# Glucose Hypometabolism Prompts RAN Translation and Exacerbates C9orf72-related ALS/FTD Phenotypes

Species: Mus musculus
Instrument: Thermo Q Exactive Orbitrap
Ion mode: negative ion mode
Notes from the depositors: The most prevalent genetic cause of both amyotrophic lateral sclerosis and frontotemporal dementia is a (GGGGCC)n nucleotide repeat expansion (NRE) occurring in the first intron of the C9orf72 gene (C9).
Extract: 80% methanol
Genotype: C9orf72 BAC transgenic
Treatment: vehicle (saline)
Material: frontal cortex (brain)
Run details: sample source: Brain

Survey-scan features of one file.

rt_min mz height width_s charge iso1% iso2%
10.82 218.035 6.7e6 11 1 6 33
10.82 168.043 6.3e6 12 1 4 -
10.82 693.119 1.2e6 9 1 25 6
10.82 538.083 8.6e5 9 1 16 -
10.82 529.122 8.3e5 11 1 19 5
10.86 242.080 6.5e6 14 1 8 1
10.86 88.004 6.5e5 37 - - -
10.90 286.060 1.9e6 12 1 8 6
10.92 653.140 9.1e5 11 1 26 8
10.96 489.143 4.3e5 10 1 16 -
10.98 89.024 9.2e6 7 - - -
11.00 306.077 7.3e7 13 1 11 4
11.00 386.003 7.0e5 10 1 14 99
11.02 270.946 2.0e6 14 1 6 95
11.02 613.160 1.8e6 11 1 26 10
11.02 328.058 5.9e5 14 1 13 -
11.06 141.017 1.6e6 13 - - -
11.10 254.951 1.9e6 7 1 6 93
11.10 482.109 3.8e5 16 1 18 -
11.12 338.073 9.8e5 11 1 16 -
11.14 365.036 8.7e5 21 1 14 -
11.14 124.007 4.4e5 25 - - -
11.16 175.015 1.3e6 14 - - -
11.16 315.081 1.0e6 9 1 10 -
11.16 146.091 9.7e5 7 - - -
11.16 375.037 8.5e5 19 - - -
11.16 228.049 5.1e5 15 - - -
11.16 175.013 4.9e5 21 - - -
11.18 89.024 8.7e6 9 - - -
11.18 87.009 6.8e5 6 - - -
11.18 278.998 3.9e5 15 - - -
11.20 175.025 3.1e8 7 1 7 1
11.20 146.046 2.8e8 12 1 0 1
11.20 147.049 1.6e7 11 1 2 1
11.20 102.056 4.8e6 12 1 5 -
11.20 322.078 1.7e6 11 1 13 -
11.22 128.035 1.9e7 19 1 6 -
11.22 359.042 1.6e7 16 - - -
11.22 253.002 1.1e6 24 - - -
11.22 344.060 6.1e5 11 1 6 -
11.22 375.003 5.6e5 7 1 17 -
11.24 115.004 3.5e6 16 - - -
11.24 175.018 2.3e6 11 - - -
11.24 112.988 4.8e5 19 - - -
11.24 175.037 4.5e5 13 - - -
11.24 168.028 4.4e5 15 - - -
11.26 351.057 2.5e7 13 1 14 3
11.26 174.017 5.3e6 27 - - -
11.26 175.017 2.2e6 15 - - -
11.26 175.087 1.2e6 7 - - -
11.26 175.035 9.5e5 20 - - -
11.26 174.965 9.5e5 14 - - -
11.26 146.093 8.9e5 9 - - -
11.26 87.009 8.2e5 37 - - -
11.26 233.030 7.9e5 27 - - -
11.26 190.035 6.6e5 15 - - -
11.28 358.046 4.4e6 16 - - -
11.28 360.046 2.3e6 16 1 24 3
11.28 373.039 7.0e5 9 - - -
11.30 89.024 7.9e6 7 - - -
11.30 101.024 1.2e6 19 - - -
11.30 437.020 5.0e5 16 1 17 -
11.32 160.061 1.0e6 11 - - -
11.32 382.550 7.8e5 14 2 30 -
11.32 350.049 7.2e5 16 - - -
11.32 175.085 6.8e5 14 - - -
11.32 547.121 4.3e5 12 1 22 -
11.36 385.062 1.4e6 20 1 12 -
11.36 114.019 5.2e5 7 - - -
11.38 367.052 2.5e6 26 1 14 4
11.41 308.062 4.6e6 11 1 11 3
11.41 101.024 1.2e6 7 - - -
11.41 131.989 4.5e5 7 - - -
11.43 287.050 9.9e5 9 1 9 -
11.43 78.959 8.1e5 6 - - -
11.43 364.994 5.1e5 11 - - -
11.43 362.078 4.9e5 14 - - -
11.43 214.033 4.1e5 11 - - -
11.43 324.057 3.9e5 15 1 9 -
11.45 132.030 1.6e8 12 1 0 1
11.45 133.033 7.4e6 12 1 2 26
11.45 89.024 7.4e6 4 - - -
11.45 274.104 2.3e6 9 1 13 -
11.45 88.040 1.4e6 9 1 3 -
11.45 130.087 7.4e5 48 - - -
11.45 88.004 6.6e5 47 - - -
11.47 110.985 6.7e6 9 1 1 -
11.47 218.067 3.6e6 11 1 9 -
11.47 115.004 3.0e6 6 1 5 -
11.47 287.017 2.1e6 11 1 11 -
11.47 363.074 1.7e6 13 1 13 2
11.47 141.017 1.6e6 12 - - -
11.47 188.962 1.3e6 8 - - -
11.47 114.020 8.4e5 12 1 3 -
11.47 244.022 7.2e5 8 - - -
11.47 328.973 4.7e5 11 - - -
11.47 303.012 4.0e5 17 - - -
11.49 239.077 9.5e7 13 1 9 2
11.49 179.056 5.0e7 13 1 7 1
11.49 291.049 2.2e6 8 1 9 1
11.49 209.030 1.3e6 29 1 8 -
11.49 367.105 7.9e5 9 1 16 -
11.49 285.002 7.0e5 11 1 9 -
11.49 222.978 5.8e5 7 - - -
11.49 131.991 5.6e5 7 - - -
11.49 231.135 3.9e5 11 - - -
11.51 215.033 1.9e6 13 1 9 31
11.51 225.061 8.7e5 13 1 7 -
11.53 89.024 8.7e6 37 - - -
11.53 101.024 1.3e6 22 1 5 -
11.53 449.070 7.5e5 8 1 16 -
11.53 116.035 4.0e5 395 - - -
11.55 273.038 5.9e6 11 1 8 2
11.55 147.030 3.6e6 23 - - -
11.55 129.019 2.8e6 44 - - -
11.55 231.062 2.7e6 11 1 9 -
11.55 165.019 1.1e6 14 1 11 -
11.57 320.075 2.0e6 10 1 11 -
11.57 364.088 1.1e6 8 1 18 -
11.59 188.056 2.4e7 10 1 7 1
11.59 78.959 2.1e6 10 - - -
11.59 170.046 4.2e5 8 - - -
11.61 140.012 4.7e7 12 - - -
11.61 281.031 4.6e6 10 1 5 2
11.61 261.073 1.7e6 11 1 10 -
11.61 222.015 5.7e5 12 - - -
11.61 142.016 3.8e5 12 - - -
11.63 112.052 1.3e6 14 - - -
11.63 145.050 3.9e5 14 - - -
11.67 161.045 6.8e6 11 1 7 1
11.67 382.100 4.6e5 8 1 17 -
11.69 360.070 8.9e5 7 1 13 -
11.69 370.031 4.8e5 10 1 8 -
11.71 347.038 2.3e6 7 1 10 2
11.71 135.030 2.0e6 10 1 4 -
11.71 304.044 1.1e6 6 1 11 -
11.71 312.026 1.1e6 10 1 6 -
11.71 248.984 8.6e5 7 - - -
11.71 207.014 7.0e5 26 1 7 -
11.71 333.059 6.4e5 6 1 10 -
11.71 204.051 6.0e5 8 1 8 -
11.71 300.049 5.9e5 22 - - -
11.73 171.006 2.6e7 11 1 3 -
11.73 229.012 1.0e7 11 1 6 2
11.73 343.020 7.3e6 6 1 7 3
11.73 401.025 2.3e6 7 1 9 3
11.73 363.033 1.7e6 6 1 11 -
11.73 381.044 7.2e5 7 1 10 -
11.73 361.018 6.1e5 6 1 16 -
11.73 402.987 5.3e5 6 - - -
11.75 281.045 4.3e5 10 1 13 -
11.77 350.073 4.0e5 11 - - -
11.79 141.017 1.2e6 25 - - -
11.81 174.041 2.9e8 5 - - -
11.81 114.020 3.6e6 5 - - -
11.83 346.054 7.5e6 10 1 10 3
11.83 156.030 3.2e6 5 - - -
11.85 174.032 4.8e6 6 - - -
11.85 173.981 2.8e6 5 1 6 -
11.85 174.103 1.7e6 7 1 12 -
11.85 174.029 1.6e6 13 - - -
11.85 404.060 1.2e6 10 1 13 -
11.85 112.052 1.1e6 76 - - -
11.87 155.002 1.7e6 7 - - -
11.89 114.020 6.0e6 14 1 6 -
11.89 115.004 1.8e6 16 - - -
11.89 88.040 1.3e6 5 1 3 -
11.89 256.044 4.9e5 18 - - -
11.91 174.041 8.0e8 14 1 7 1
11.91 130.051 1.5e7 16 1 6 1
11.91 175.038 2.8e6 17 1 5 19
11.93 349.089 4.5e6 14 1 15 3
11.93 371.070 1.6e6 14 1 18 -
11.95 112.040 1.7e6 16 1 8 -
11.95 173.727 6.2e5 14 - - -
11.95 174.064 5.4e5 10 - - -
11.95 129.039 4.6e5 20 - - -
11.95 174.015 4.5e5 10 - - -
11.95 174.357 3.9e5 16 - - -
11.97 156.030 4.8e6 14 1 8 -
11.97 174.103 2.4e6 10 - - -
11.97 323.028 1.2e6 12 1 14 -
11.97 88.040 1.2e6 7 1 3 -
11.97 174.019 4.9e5 17 - - -
11.99 116.072 5.0e5 67 - - -
12.05 426.022 3.3e6 13 1 12 2
12.07 88.040 7.8e5 5 - - -
12.09 155.002 1.8e6 181 - - -
12.09 140.012 1.5e6 13 - - -
12.09 88.004 5.7e5 20 - - -
12.11 333.059 1.2e6 12 1 12 -
12.11 173.978 6.9e5 7 - - -
12.13 445.053 2.5e6 11 1 13 2
12.13 344.039 8.4e5 11 1 11 -
12.13 168.991 5.9e5 12 - - -
12.13 130.088 4.7e5 7 1 12 -
12.15 88.004 5.8e5 5 - - -
12.17 141.017 1.5e6 34 - - -
12.19 606.074 4.9e6 10 1 20 5
12.19 96.969 2.3e6 4 - - -
